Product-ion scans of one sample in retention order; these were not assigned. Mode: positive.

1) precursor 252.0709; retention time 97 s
80.9450/11
98.9555/8
104.1069/6
116.9661/58
126.9503/9
144.9610/100
187.0078/30
215.8972/3
229.0551/23

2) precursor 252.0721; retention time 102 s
80.9454/12
98.9558/7
104.1080/4
116.9666/45
126.9514/8
129.9944/3
144.9617/100
149.0837/3
187.0087/27
229.0558/22

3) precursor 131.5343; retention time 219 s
69.0703/4
71.9295/7
72.9374/5
86.0967/100
88.0046/19
89.9404/6
97.0098/6
107.9506/4
115.9642/4
125.9614/4

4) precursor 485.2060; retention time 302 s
107.0859/5
172.0877/9
216.0764/10
243.0886/100
244.0965/13
257.1037/6
319.3410/5
378.1546/88
379.0408/5
379.1624/9

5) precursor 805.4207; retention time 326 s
164.0712/13
180.1026/53
272.1285/7
303.1713/24
343.1661/100
344.1733/12
468.2511/8
591.3192/35
593.3336/10
805.4199/9

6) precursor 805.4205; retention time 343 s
124.0759/12
164.0711/16
180.1026/100
272.1302/20
285.1615/11
303.1715/40
343.1662/90
344.1741/25
591.3188/20
593.3392/12

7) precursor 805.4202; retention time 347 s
124.0764/14
164.0714/21
180.1026/94
272.1296/20
285.1604/15
303.1707/40
343.1663/100
344.1740/28
468.2502/18
591.3193/24

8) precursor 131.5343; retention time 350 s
69.0702/5
78.9990/3
86.0606/2
86.0967/100
88.0046/65
89.1159/2
97.0099/31
111.0208/2
115.9646/11
116.9723/3

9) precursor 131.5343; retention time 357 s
69.0702/5
78.9992/6
86.0968/100
88.0046/86
89.1157/3
97.0100/36
103.0547/2
106.0154/3
115.9643/11
116.9724/3

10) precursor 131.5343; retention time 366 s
60.0447/2
69.0702/4
78.9992/3
86.0968/100
88.0046/84
89.1156/3
97.0100/40
106.0148/2
115.9646/15
116.9723/5

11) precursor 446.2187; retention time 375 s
69.0338/34
83.0494/10
93.0703/8
107.0860/13
119.0861/100
129.0556/11
133.0653/26
135.0811/13
147.0657/23
149.0602/9

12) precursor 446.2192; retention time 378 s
69.0338/36
83.0494/13
107.0860/16
119.0860/100
129.0553/10
133.0654/36
135.0811/18
147.0658/31
149.0598/13
429.1938/12

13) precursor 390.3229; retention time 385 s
81.0701/31
109.1014/36
121.0287/68
131.0700/29
219.9932/29
271.0246/100
300.9059/33
359.0925/43

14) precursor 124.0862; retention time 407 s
51.0352/4
83.0607/22
96.0447/10
124.0876/100

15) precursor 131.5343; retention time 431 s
69.0702/4
72.0810/3
78.9991/7
86.0967/79
88.0046/100
89.1156/2
97.0099/46
106.0153/3
115.9645/15
116.9727/6

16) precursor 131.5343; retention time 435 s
69.0703/2
78.9990/5
86.0967/58
87.0042/3
88.0046/100
89.1160/3
97.0099/45
106.0153/3
115.9644/16
116.9723/5

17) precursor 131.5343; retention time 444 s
69.0701/3
72.0809/2
78.9991/6
86.0967/65
87.0042/4
88.0046/100
97.0100/44
111.0206/3
115.9646/17
116.9722/5

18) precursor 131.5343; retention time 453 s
69.0702/4
78.9992/6
86.0967/71
87.0044/3
88.0046/100
89.1157/2
97.0099/60
106.0151/3
115.9646/15
116.9722/6

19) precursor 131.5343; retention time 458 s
69.0701/3
78.9991/7
86.0968/74
87.0043/8
88.0046/100
97.0100/55
100.0143/2
106.0152/3
115.9646/16
116.9722/5

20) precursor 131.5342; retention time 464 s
69.0701/4
72.0812/2
78.9992/7
86.0968/67
87.0043/5
88.0046/100
89.1157/2
97.0100/54
115.9647/18
116.9722/5

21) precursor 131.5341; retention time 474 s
69.0700/4
78.9992/5
86.0966/87
87.0042/6
88.0045/100
97.0098/55
106.0149/4
111.0206/3
115.9645/18
116.9721/5

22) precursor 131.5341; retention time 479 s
72.0809/4
78.9988/5
86.0967/100
87.0044/7
88.0045/99
88.1122/3
89.1155/3
97.0099/51
115.9644/17
116.9725/6

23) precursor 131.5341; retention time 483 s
69.0701/4
78.9990/5
86.0966/88
87.0043/3
88.0045/100
89.1156/4
97.0098/50
106.0151/3
115.9645/16
116.9722/6

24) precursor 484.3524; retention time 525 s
172.0580/6
182.0158/6
321.2771/14
410.3867/6
466.1455/7
484.3536/100

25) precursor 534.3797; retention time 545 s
145.0284/17
177.0550/56
403.1925/17
418.2148/18
419.2248/23
433.2392/81
435.2553/12
447.2192/32
461.2335/100
519.2402/23

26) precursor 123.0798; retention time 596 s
81.0450/3
82.0527/100
83.0604/6
96.0686/2
123.0805/42

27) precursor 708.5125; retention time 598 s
57.0702/39
159.0287/5
327.0777/66
383.1409/46
439.2030/100
449.4255/5
495.2664/84
551.3318/13
607.3900/21
663.4578/34

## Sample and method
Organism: Mus musculus
Mass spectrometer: Q Exactive
Title: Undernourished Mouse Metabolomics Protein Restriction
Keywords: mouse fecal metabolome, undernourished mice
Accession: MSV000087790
